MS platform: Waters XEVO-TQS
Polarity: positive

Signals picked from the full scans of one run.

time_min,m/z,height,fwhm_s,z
1.24,223.653,3.7e6,35,-
1.24,221.347,3.3e6,14,-
1.24,126.893,2.8e6,12,-
1.24,220.707,2.3e6,10,-
1.27,110.691,6.9e6,43,-
1.27,198.935,4.8e6,12,-
1.27,223.717,4.7e6,35,-
1.27,150.075,4.2e6,14,-
1.27,73.611,3.7e6,31,-
1.27,149.947,3.3e6,59,-
1.27,220.835,3.3e6,41,-
1.27,220.963,3.2e6,20,-
1.27,127.277,3.1e6,37,-
1.27,142.647,2.9e6,47,-
1.31,127.790,3.3e6,12,-
1.31,181.069,3.0e6,20,-
1.34,86.676,4.6e6,63,-
1.34,194.837,4.3e6,14,-
1.34,178.508,3.7e6,27,-
1.34,112.804,3.5e6,29,-
1.34,85.139,3.3e6,16,-
1.38,127.982,5.1e6,51,-
1.38,110.563,4.6e6,39,-
1.38,113.253,4.4e6,14,-
1.38,127.854,4.2e6,20,-
1.38,112.228,4.2e6,12,-
1.38,88.277,3.0e6,24,-
1.38,142.135,2.8e6,12,-
1.38,187.985,2.8e6,27,-
1.41,127.918,4.5e6,29,-
1.41,125.740,3.9e6,12,-
1.41,292.680,3.4e6,22,-
1.41,111.908,3.1e6,10,-
1.41,124.268,3.1e6,18,-
1.41,280.770,3.1e6,33,-
1.41,87.444,3.0e6,51,-
1.41,150.203,2.9e6,22,-
1.41,222.180,2.7e6,22,-
1.41,293.512,2.5e6,27,-
1.44,111.011,1.0e7,47,-
1.44,111.075,8.1e6,47,-
1.44,110.755,7.2e6,41,-
1.44,111.460,6.2e6,45,-
1.44,123.755,3.8e6,14,-
1.44,187.921,3.1e6,10,-
1.48,111.139,9.9e6,37,-
1.48,239.277,9.3e6,14,-
1.48,239.405,8.5e6,12,-
1.48,110.883,8.0e6,47,-
1.48,110.947,7.9e6,41,-
1.48,111.331,7.4e6,53,-
1.48,239.341,7.4e6,18,-
1.48,110.627,5.1e6,45,-
1.48,177.675,5.1e6,157,-
1.48,222.244,4.3e6,43,-
1.48,221.283,4.1e6,45,-
1.48,224.485,3.7e6,39,-
1.48,123.947,3.4e6,39,-
1.51,239.149,1.2e7,10,-
1.51,239.021,1.0e7,10,-
1.51,239.085,9.4e6,12,-
1.51,239.213,8.9e6,14,-
1.51,238.957,8.1e6,14,-
1.51,238.765,8.0e6,8,-
1.51,238.829,6.9e6,14,-
1.51,238.893,6.5e6,20,-
1.51,239.469,6.2e6,12,-
1.51,239.533,5.8e6,14,-
1.51,227.623,5.7e6,33,-
1.51,238.701,5.3e6,14,-
1.51,237.164,5.3e6,22,-
1.51,113.701,3.9e6,29,-
1.51,111.524,3.4e6,22,-
1.55,226.726,1.1e7,18,-
1.55,199.063,3.8e6,35,-
1.55,238.637,3.5e6,16,-
1.55,188.049,3.5e6,29,-
1.55,122.218,3.4e6,22,-
1.58,114.277,4.9e6,53,-
1.58,113.893,4.8e6,33,-
1.58,114.341,4.8e6,53,-
1.58,113.637,4.4e6,10,-
1.58,113.765,4.1e6,47,-
1.58,293.448,3.4e6,53,-
1.61,227.175,1.6e7,18,-
1.61,227.239,1.6e7,16,-
1.61,227.367,1.5e7,18,-
1.61,227.046,1.4e7,16,-
1.61,226.918,1.4e7,16,-
1.61,227.110,1.4e7,20,-
1.61,226.790,1.3e7,12,-
1.61,227.431,1.3e7,16,-
1.61,227.559,1.0e7,12,-
1.61,226.662,8.3e6,18,-
1.61,227.687,6.2e6,20,-
1.61,114.085,5.3e6,43,-
1.61,114.021,4.9e6,61,-
1.61,228.199,4.4e6,12,-
1.61,226.598,4.3e6,14,-
1.61,227.751,3.2e6,10,-
